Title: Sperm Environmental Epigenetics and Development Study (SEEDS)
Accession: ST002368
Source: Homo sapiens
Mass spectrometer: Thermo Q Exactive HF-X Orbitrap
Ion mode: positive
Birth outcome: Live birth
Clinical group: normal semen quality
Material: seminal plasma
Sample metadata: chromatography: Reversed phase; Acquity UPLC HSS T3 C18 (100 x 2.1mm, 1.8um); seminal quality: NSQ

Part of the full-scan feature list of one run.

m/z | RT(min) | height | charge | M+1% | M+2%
209.1536 | 12.22 | 2.2e6 | - | - | -
427.2667 | 12.25 | 2.0e6 | - | - | -
235.1303 | 12.25 | 1.6e6 | - | - | -
120.9794 | 12.27 | 1.9e7 | - | - | -
134.1176 | 12.27 | 1.8e7 | - | - | -
168.9803 | 12.27 | 1.6e7 | 1 | 4 | -
173.0288 | 12.27 | 1.4e7 | - | - | -
482.2903 | 12.27 | 1.2e6 | - | - | -
291.1565 | 12.27 | 1.1e6 | - | - | -
255.1565 | 12.30 | 9.0e6 | - | - | -
155.0296 | 12.30 | 4.8e6 | - | - | -
263.0560 | 12.30 | 4.6e6 | - | - | -
171.1380 | 12.30 | 1.1e6 | - | - | -
391.2089 | 12.32 | 2.4e7 | 1 | 21 | -
151.0053 | 12.32 | 2.1e7 | - | - | -
290.2688 | 12.32 | 2.0e7 | - | - | -
333.2058 | 12.32 | 1.8e7 | 1 | 22 | -
351.2164 | 12.32 | 5.5e6 | - | - | -
315.1953 | 12.32 | 5.5e6 | - | - | -
297.1846 | 12.32 | 2.0e6 | - | - | -
98.9842 | 12.37 | 1.6e7 | - | - | -
353.2320 | 12.37 | 1.4e7 | - | - | -
327.0079 | 12.37 | 1.3e7 | 1 | 10 | 96
352.9839 | 12.37 | 1.0e7 | - | - | -
317.2110 | 12.37 | 9.2e6 | - | - | -
331.0019 | 12.37 | 4.0e6 | - | - | -
131.0105 | 12.37 | 2.6e6 | - | - | -
251.0000 | 12.37 | 2.0e6 | - | - | -
252.9970 | 12.37 | 1.4e6 | - | - | -
354.9813 | 12.37 | 9.6e5 | - | - | -
277.2160 | 12.39 | 2.6e7 | 1 | 18 | -
283.2054 | 12.39 | 2.2e7 | - | - | -
265.2160 | 12.39 | 1.9e7 | - | - | -
275.2004 | 12.39 | 1.9e7 | 1 | 17 | -
393.1946 | 12.39 | 1.8e7 | - | - | -
425.2208 | 12.39 | 1.5e7 | - | - | -
289.2160 | 12.39 | 1.3e7 | 1 | 19 | -
399.2115 | 12.39 | 9.6e6 | 1 | 21 | -
91.0543 | 12.39 | 9.3e6 | - | - | -
191.1066 | 12.39 | 6.8e6 | - | - | -
131.0856 | 12.39 | 6.5e6 | - | - | -
105.0699 | 12.39 | 5.7e6 | - | - | -
257.1898 | 12.39 | 5.6e6 | - | - | -
355.1876 | 12.39 | 5.5e6 | 1 | 23 | -
129.0699 | 12.39 | 4.7e6 | - | - | -
173.1325 | 12.39 | 4.3e6 | - | - | -
193.1223 | 12.39 | 4.3e6 | - | - | -
177.1274 | 12.39 | 4.2e6 | - | - | -
247.2056 | 12.39 | 4.0e6 | - | - | -
145.1013 | 12.39 | 3.9e6 | - | - | -
185.1325 | 12.39 | 3.9e6 | - | - | -
117.0699 | 12.39 | 3.5e6 | - | - | -
159.1169 | 12.39 | 3.5e6 | - | - | -
94.0414 | 12.39 | 3.4e6 | - | - | -
107.0492 | 12.39 | 3.0e6 | - | - | -
119.0856 | 12.39 | 2.9e6 | - | - | -
147.1169 | 12.39 | 2.9e6 | - | - | -
209.1172 | 12.39 | 2.7e6 | - | - | -
149.1326 | 12.39 | 2.7e6 | - | - | -
175.1117 | 12.39 | 2.6e6 | - | - | -
171.1168 | 12.39 | 2.5e6 | - | - | -
175.1481 | 12.39 | 2.5e6 | - | - | -
293.2109 | 12.39 | 2.5e6 | - | - | -
219.1379 | 12.39 | 2.4e6 | - | - | -
95.0856 | 12.39 | 2.3e6 | - | - | -
207.1378 | 12.39 | 2.3e6 | - | - | -
187.1482 | 12.39 | 2.3e6 | - | - | -
109.1013 | 12.39 | 2.3e6 | - | - | -
133.1012 | 12.39 | 2.3e6 | - | - | -
121.0649 | 12.39 | 2.3e6 | - | - | -
115.0543 | 12.39 | 2.2e6 | - | - | -
161.1325 | 12.39 | 2.1e6 | - | - | -
217.1223 | 12.39 | 2.1e6 | - | - | -
93.0699 | 12.39 | 2.1e6 | - | - | -
140.0683 | 12.39 | 2.1e6 | - | - | -
385.1981 | 12.39 | 2.1e6 | 1 | 25 | -
107.0856 | 12.39 | 2.0e6 | - | - | -
81.0699 | 12.39 | 2.0e6 | - | - | -
165.1274 | 12.39 | 2.0e6 | - | - | -
109.0649 | 12.39 | 1.9e6 | - | - | -
135.1169 | 12.39 | 1.8e6 | - | - | -
320.1433 | 12.39 | 1.7e6 | - | - | -
221.1534 | 12.39 | 1.7e6 | - | - | -
223.1314 | 12.39 | 1.5e6 | - | - | -
121.1013 | 12.39 | 1.4e6 | - | - | -
195.1380 | 12.39 | 1.4e6 | - | - | -
413.1809 | 12.39 | 1.2e6 | - | - | -
439.2003 | 12.41 | 3.8e6 | - | - | -
335.1825 | 12.41 | 1.1e6 | - | - | -
376.2593 | 12.46 | 1.8e7 | - | - | -
263.1252 | 12.46 | 5.7e6 | - | - | -
181.1223 | 12.46 | 2.8e6 | - | - | -
116.9839 | 12.46 | 1.3e6 | - | - | -
321.2423 | 12.48 | 2.6e7 | - | - | -
249.1096 | 12.48 | 6.9e6 | - | - | -
259.2055 | 12.48 | 3.5e6 | - | - | -
205.1587 | 12.48 | 3.3e6 | - | - | -
230.2478 | 12.48 | 1.5e6 | - | - | -
271.1877 | 12.53 | 1.7e6 | - | - | -
277.0717 | 12.53 | 1.2e6 | - | - | -
295.2265 | 12.56 | 4.8e6 | 1 | 21 | -
237.1460 | 12.59 | 7.7e6 | - | - | -
219.1380 | 12.59 | 1.5e6 | - | - | -
127.1119 | 12.59 | 1.0e6 | - | - | -
309.2034 | 12.61 | 1.1e6 | - | - | -
244.2634 | 12.64 | 4.6e6 | - | - | -
277.1797 | 12.64 | 4.0e6 | - | - | -
151.0053 | 12.66 | 2.3e7 | - | - | -
353.2297 | 12.66 | 1.7e7 | 1 | 18 | -
181.0384 | 12.66 | 1.2e7 | - | - | -
177.0071 | 12.66 | 6.1e6 | - | - | -
103.0067 | 12.66 | 4.2e6 | - | - | -
150.0156 | 12.66 | 3.8e6 | - | - | -
331.2477 | 12.66 | 3.4e6 | - | - | -
313.2371 | 12.66 | 2.0e6 | - | - | -
121.0173 | 12.66 | 1.9e6 | - | - | -
139.0748 | 12.66 | 1.3e6 | - | - | -
88.9910 | 12.66 | 1.1e6 | - | - | -
134.1176 | 12.69 | 1.9e7 | - | - | -
168.9803 | 12.69 | 1.8e7 | - | - | -
163.9875 | 12.69 | 1.3e7 | - | - | -
132.9583 | 12.69 | 1.1e7 | - | - | -
122.9749 | 12.69 | 8.5e6 | - | - | -
249.1460 | 12.69 | 2.8e6 | - | - | -
72.0710 | 12.69 | 9.5e5 | - | - | -
227.1639 | 12.69 | 9.0e5 | - | - | -
70.9805 | 12.69 | 8.8e5 | - | - | -
167.0703 | 12.72 | 1.3e7 | - | - | -
249.1824 | 12.72 | 5.3e6 | - | - | -
253.1409 | 12.72 | 3.5e6 | - | - | -
149.0598 | 12.72 | 3.1e6 | - | - | -
255.1566 | 12.72 | 1.7e6 | - | - | -
143.1068 | 12.72 | 1.4e6 | - | - | -
141.0911 | 12.74 | 1.3e7 | - | - | -
317.1723 | 12.77 | 8.5e6 | - | - | -
163.9767 | 12.79 | 2.0e7 | - | - | -
209.1536 | 12.79 | 2.3e6 | - | - | -
267.1565 | 12.79 | 1.6e6 | - | - | -
99.0805 | 12.82 | 1.6e7 | 1 | 6 | -
167.0227 | 12.82 | 2.8e6 | - | - | -
174.9757 | 12.82 | 1.3e6 | - | - | -
151.0164 | 12.82 | 9.8e5 | - | - | -
173.0289 | 12.85 | 1.2e7 | - | - | -
244.2635 | 12.85 | 4.8e6 | 1 | 16 | -
182.0236 | 12.87 | 1.4e7 | 1 | 5 | -
163.9876 | 12.87 | 1.4e7 | - | - | -
149.9975 | 12.87 | 5.0e6 | - | - | -
201.0434 | 12.87 | 4.7e6 | - | - | -
144.9810 | 12.90 | 2.5e6 | - | - | -
149.0157 | 12.90 | 8.9e5 | - | - | -
405.1947 | 12.93 | 3.1e6 | - | - | -
281.1899 | 12.93 | 2.9e6 | - | - | -
359.2190 | 12.93 | 2.4e6 | - | - | -
335.2216 | 13.00 | 4.4e6 | - | - | -
253.1410 | 13.03 | 1.6e6 | - | - | -
120.9795 | 13.06 | 2.4e7 | - | - | -
151.0053 | 13.06 | 2.1e7 | - | - | -
118.9791 | 13.06 | 1.9e7 | - | - | -
225.1466 | 13.06 | 1.3e6 | - | - | -
283.1879 | 13.08 | 6.3e6 | - | - | -
111.1169 | 13.08 | 4.8e6 | - | - | -
385.1984 | 13.08 | 4.8e6 | - | - | -
199.1693 | 13.08 | 4.7e6 | - | - | -
251.1617 | 13.08 | 3.2e6 | - | - | -
243.1954 | 13.08 | 2.3e6 | - | - | -
217.1798 | 13.08 | 1.5e6 | - | - | -
331.1903 | 13.08 | 1.5e6 | - | - | -
363.2165 | 13.08 | 1.1e6 | - | - | -
301.1322 | 13.08 | 1.1e6 | - | - | -
313.1797 | 13.08 | 9.2e5 | - | - | -
301.2161 | 13.11 | 2.3e7 | 1 | 21 | -
118.9793 | 13.11 | 1.6e7 | - | - | -
319.2267 | 13.11 | 1.4e7 | - | - | -
275.1616 | 13.11 | 1.2e7 | - | - | -
253.1798 | 13.11 | 3.4e6 | - | - | -
333.2423 | 13.11 | 2.4e6 | - | - | -
273.1096 | 13.14 | 1.7e7 | - | - | -
149.0232 | 13.14 | 4.3e6 | - | - | -
337.2372 | 13.14 | 3.6e6 | - | - | -
163.0391 | 13.14 | 2.6e6 | - | - | -
181.0495 | 13.14 | 2.3e6 | - | - | -
207.1356 | 13.14 | 1.8e6 | - | - | -
403.2455 | 13.16 | 7.0e6 | - | - | -
134.9965 | 13.16 | 6.4e6 | - | - | -
345.2423 | 13.16 | 3.5e6 | - | - | -
327.2318 | 13.16 | 3.0e6 | - | - | -
363.2529 | 13.16 | 2.0e6 | - | - | -
219.1744 | 13.16 | 1.9e6 | - | - | -
151.0052 | 13.19 | 2.0e7 | - | - | -
103.9781 | 13.19 | 1.7e6 | - | - | -
357.2035 | 13.21 | 5.7e6 | 1 | 23 | -
317.2111 | 13.21 | 3.1e6 | - | - | -
299.2005 | 13.21 | 2.3e6 | - | - | -
316.2846 | 13.24 | 2.2e6 | - | - | -
134.9965 | 13.27 | 6.3e6 | - | - | -
296.2195 | 13.27 | 3.9e6 | - | - | -
261.1373 | 13.27 | 3.0e6 | - | - | -
228.1959 | 13.27 | 2.6e6 | - | - | -
221.1512 | 13.27 | 1.0e6 | - | - | -
151.0053 | 13.29 | 2.3e7 | - | - | -
134.1176 | 13.29 | 2.0e7 | - | - | -
353.2297 | 13.29 | 1.9e7 | - | - | -
295.2267 | 13.29 | 4.0e6 | - | - | -
256.2270 | 13.29 | 3.7e6 | - | - | -
278.2090 | 13.29 | 1.9e6 | - | - | -
120.9795 | 13.32 | 2.4e7 | - | - | -
168.9803 | 13.32 | 1.9e7 | - | - | -
163.9767 | 13.32 | 1.6e7 | - | - | -
163.9876 | 13.32 | 1.4e7 | - | - | -
93.0547 | 13.32 | 1.9e6 | - | - | -
311.2191 | 13.35 | 6.7e6 | 1 | 17 | -
387.2141 | 13.37 | 4.5e6 | 1 | 20 | -
365.2322 | 13.37 | 1.0e6 | - | - | -
315.1954 | 13.37 | 9.8e5 | - | - | -
135.1169 | 13.40 | 1.1e7 | - | - | -
153.1275 | 13.40 | 9.7e6 | - | - | -
109.1013 | 13.40 | 2.8e6 | - | - | -
121.1013 | 13.40 | 2.0e6 | - | - | -
107.0856 | 13.40 | 1.7e6 | - | - | -
251.1979 | 13.40 | 1.1e6 | - | - | -
243.1355 | 13.42 | 1.0e6 | - | - | -
185.9741 | 13.42 | 1.0e6 | - | - | -
120.9795 | 13.45 | 2.4e7 | - | - | -
269.1722 | 13.45 | 1.8e6 | - | - | -
134.9965 | 13.48 | 6.1e6 | - | - | -
151.0054 | 13.50 | 2.1e7 | - | - | -
191.1795 | 13.53 | 1.9e7 | - | - | -
223.2056 | 13.53 | 1.4e7 | - | - | -
209.1900 | 13.53 | 1.4e7 | - | - | -
135.1169 | 13.53 | 1.0e7 | - | - | -
153.1275 | 13.53 | 9.0e6 | 1 | 9 | -
95.0856 | 13.53 | 2.1e6 | - | - | -
121.1013 | 13.53 | 1.8e6 | - | - | -
107.0856 | 13.53 | 1.5e6 | - | - | -
125.0962 | 13.53 | 9.2e5 | - | - | -
105.0700 | 13.53 | 8.7e5 | - | - | -
221.1173 | 13.55 | 4.4e6 | - | - | -
109.1013 | 13.55 | 2.2e6 | - | - | -
161.0962 | 13.55 | 2.0e6 | - | - | -
241.1773 | 13.58 | 7.1e6 | - | - | -
272.2947 | 13.58 | 3.1e6 | - | - | -
209.1537 | 13.58 | 1.5e6 | - | - | -
293.2084 | 13.63 | 4.5e6 | - | - | -
134.1176 | 13.66 | 2.0e7 | - | - | -
196.0030 | 13.66 | 1.6e7 | - | - | -
99.0805 | 13.66 | 1.5e7 | - | - | -
163.9876 | 13.66 | 1.5e7 | - | - | -
182.0237 | 13.66 | 1.3e7 | - | - | -
132.9584 | 13.66 | 1.0e7 | - | - | -
151.0053 | 13.68 | 2.2e7 | 1 | 4 | -
122.9749 | 13.68 | 1.0e7 | - | - | -
141.0503 | 13.68 | 4.9e6 | - | - | -
233.0696 | 13.68 | 1.5e6 | - | - | -
136.0044 | 13.71 | 3.3e6 | - | - | -
272.2947 | 13.74 | 2.0e6 | - | - | -
337.2346 | 13.76 | 4.6e6 | - | - | -
331.1878 | 13.76 | 3.5e6 | - | - | -
116.9839 | 13.76 | 1.0e6 | - | - | -
277.1797 | 13.79 | 2.2e7 | - | - | -
299.1616 | 13.79 | 1.2e7 | - | - | -
161.0962 | 13.79 | 2.8e6 | - | - | -
316.2845 | 13.79 | 2.3e6 | - | - | -
289.1772 | 13.81 | 1.0e6 | - | - | -
163.9767 | 13.84 | 1.3e7 | - | - | -
257.1510 | 13.84 | 3.7e6 | - | - | -
172.9789 | 13.84 | 2.0e6 | - | - | -
138.9835 | 13.84 | 1.2e6 | - | - | -
253.2137 | 13.87 | 9.1e6 | - | - | -
337.2346 | 13.87 | 6.1e6 | - | - | -
135.0330 | 13.87 | 3.9e6 | - | - | -
221.1512 | 13.87 | 1.5e6 | - | - | -
196.0139 | 13.87 | 1.2e6 | - | - | -
199.1693 | 13.87 | 9.0e5 | - | - | -
219.1379 | 13.89 | 1.2e6 | - | - | -
118.9791 | 13.92 | 1.8e7 | - | - | -
99.0805 | 13.92 | 1.6e7 | - | - | -
176.9745 | 13.92 | 1.0e6 | - | - | -
163.9876 | 13.95 | 1.6e7 | 1 | 4 | -
132.9583 | 13.95 | 1.1e7 | - | - | -
219.1744 | 13.95 | 6.3e6 | - | - | -
134.9965 | 13.95 | 5.5e6 | - | - | -
335.2191 | 13.95 | 1.3e6 | - | - | -
79.0754 | 13.97 | 2.5e6 | - | - | -
293.1267 | 13.97 | 1.0e6 | - | - | -
151.0053 | 14.00 | 2.2e7 | - | - | -
381.2610 | 14.00 | 4.5e6 | - | - | -
301.1409 | 14.00 | 3.4e6 | - | - | -
139.0754 | 14.00 | 1.4e6 | - | - | -
281.1722 | 14.02 | 5.1e6 | - | - | -
191.0856 | 14.05 | 4.4e6 | - | - | -
277.1199 | 14.05 | 1.9e6 | - | - | -
134.1176 | 14.10 | 2.2e7 | - | - | -
168.9803 | 14.13 | 2.2e7 | - | - | -
140.0764 | 14.13 | 5.9e6 | - | - | -
337.2347 | 14.15 | 4.0e6 | - | - | -
221.1537 | 14.15 | 1.3e6 | - | - | -
365.1359 | 14.18 | 7.5e6 | - | - | -
243.1355 | 14.18 | 4.1e6 | - | - | -
161.0962 | 14.18 | 3.2e6 | - | - | -
163.0754 | 14.18 | 3.1e6 | - | - | -
289.1773 | 14.18 | 2.3e6 | - | - | -
249.1838 | 14.18 | 1.5e6 | - | - | -
291.1928 | 14.18 | 9.1e5 | - | - | -
163.9875 | 14.21 | 1.6e7 | 1 | 3 | -
255.1929 | 14.21 | 4.9e6 | - | - | -
122.9749 | 14.23 | 1.1e7 | - | - | -
339.2503 | 14.26 | 9.8e6 | - | - | -
168.9803 | 14.29 | 2.3e7 | - | - | -
134.1176 | 14.29 | 2.3e7 | - | - | -
99.0805 | 14.29 | 1.6e7 | - | - | -
129.0303 | 14.29 | 1.1e7 | - | - | -
313.1433 | 14.31 | 1.6e7 | - | - | -
299.2192 | 14.31 | 2.9e6 | - | - | -
153.9589 | 14.31 | 1.9e6 | - | - | -
217.0158 | 14.31 | 1.4e6 | - | - | -
291.2293 | 14.37 | 1.9e6 | - | - | -
150.0268 | 14.39 | 5.1e6 | - | - | -
205.0860 | 14.39 | 3.1e6 | - | - | -
121.0285 | 14.39 | 2.0e6 | - | - | -
363.1113 | 14.39 | 1.9e6 | - | - | -
75.2838 | 14.39 | 1.7e6 | - | - | -
195.0653 | 14.39 | 1.2e6 | - | - | -
168.9804 | 14.42 | 2.4e7 | - | - | -
151.0053 | 14.42 | 2.2e7 | - | - | -
163.9876 | 14.42 | 1.6e7 | - | - | -
199.0112 | 14.42 | 1.3e7 | - | - | -
196.0030 | 14.42 | 1.3e7 | - | - | -
134.1176 | 14.44 | 2.4e7 | - | - | -
122.9749 | 14.44 | 1.1e7 | - | - | -
129.0304 | 14.44 | 1.0e7 | - | - | -
356.3523 | 14.44 | 1.1e6 | - | - | -
339.2505 | 14.52 | 1.7e7 | - | - | -
219.1744 | 14.52 | 5.3e6 | - | - | -
293.2086 | 14.52 | 3.7e6 | 1 | 15 | -
150.0085 | 14.52 | 9.9e5 | - | - | -
139.0765 | 14.52 | 9.3e5 | - | - | -
285.2423 | 14.52 | 9.0e5 | - | - | -
289.1774 | 14.55 | 2.1e6 | - | - | -
168.9804 | 14.68 | 2.5e7 | - | - | -
151.0054 | 14.68 | 2.1e7 | - | - | -
132.9584 | 14.68 | 1.1e7 | - | - | -
129.0304 | 14.68 | 1.1e7 | - | - | -
133.0347 | 14.68 | 7.8e6 | - | - | -
255.2319 | 14.71 | 9.2e5 | - | - | -
118.9792 | 14.78 | 1.7e7 | - | - | -
154.9558 | 14.78 | 5.0e6 | - | - | -
269.2086 | 14.78 | 3.4e6 | - | - | -
156.9529 | 14.78 | 1.6e6 | - | - | -
123.0993 | 14.78 | 9.5e5 | - | - | -
168.9804 | 14.81 | 2.5e7 | - | - | -
163.9876 | 14.81 | 1.6e7 | 1 | 3 | -
122.9750 | 14.81 | 1.2e7 | - | - | -
182.0237 | 14.81 | 1.2e7 | - | - | -
129.0304 | 14.81 | 1.2e7 | - | - | -
121.9873 | 14.81 | 9.1e6 | - | - | -
131.9615 | 14.81 | 3.4e6 | - | - | -
165.0609 | 14.81 | 2.4e6 | - | - | -
117.9822 | 14.81 | 1.2e6 | - | - | -
317.2086 | 14.81 | 9.4e5 | - | - | -
134.1176 | 14.84 | 2.6e7 | - | - | -
118.9791 | 14.84 | 1.6e7 | - | - | -
315.1930 | 14.84 | 2.6e6 | - | - | -
344.3159 | 14.86 | 2.0e6 | - | - | -
313.2348 | 14.86 | 1.0e6 | - | - | -
263.1980 | 14.89 | 9.9e5 | - | - | -
87.0805 | 14.97 | 2.2e7 | - | - | -
151.0054 | 14.97 | 2.0e7 | - | - | -
118.9791 | 15.00 | 1.6e7 | - | - | -
122.9750 | 15.00 | 1.2e7 | - | - | -
199.1694 | 15.02 | 6.9e6 | - | - | -
397.2926 | 15.05 | 2.2e6 | - | - | -
134.1176 | 15.08 | 2.6e7 | - | - | -
73.0648 | 15.10 | 1.4e7 | - | - | -
75.0441 | 15.10 | 1.1e7 | - | - | -
395.2768 | 15.10 | 4.0e6 | - | - | -
297.2424 | 15.10 | 1.1e6 | - | - | -
319.2243 | 15.13 | 3.7e6 | 1 | 21 | -
321.2399 | 15.13 | 2.4e6 | - | - | -
283.2242 | 15.16 | 3.2e6 | - | - | -
305.2464 | 15.16 | 2.7e6 | - | - | -
118.9791 | 15.18 | 1.4e7 | - | - | -
760.8644 | 15.21 | 1.0e6 | - | - | -
163.9876 | 15.23 | 1.5e7 | 1 | 3 | -
132.9584 | 15.23 | 9.7e6 | - | - | -
307.2242 | 15.23 | 1.1e6 | - | - | -
168.9804 | 15.26 | 2.5e7 | - | - | -
151.0054 | 15.26 | 1.9e7 | - | - | -
118.9791 | 15.26 | 1.4e7 | - | - | -
122.9749 | 15.26 | 1.2e7 | - | - | -
182.0237 | 15.26 | 9.7e6 | - | - | -
758.8665 | 15.26 | 1.3e6 | - | - | -
757.8673 | 15.26 | 1.0e6 | 2 | 79 | -
283.2242 | 15.29 | 2.5e6 | - | - | -
759.8642 | 15.29 | 1.8e6 | - | - | -
327.2504 | 15.34 | 1.6e6 | - | - | -
129.0303 | 15.37 | 1.3e7 | - | - | -
331.2243 | 15.37 | 1.2e6 | - | - | -
75.0441 | 15.39 | 1.3e7 | - | - | -
369.3516 | 15.39 | 3.1e6 | 1 | 28 | -
760.3644 | 15.39 | 1.4e6 | 1 | 37 | -
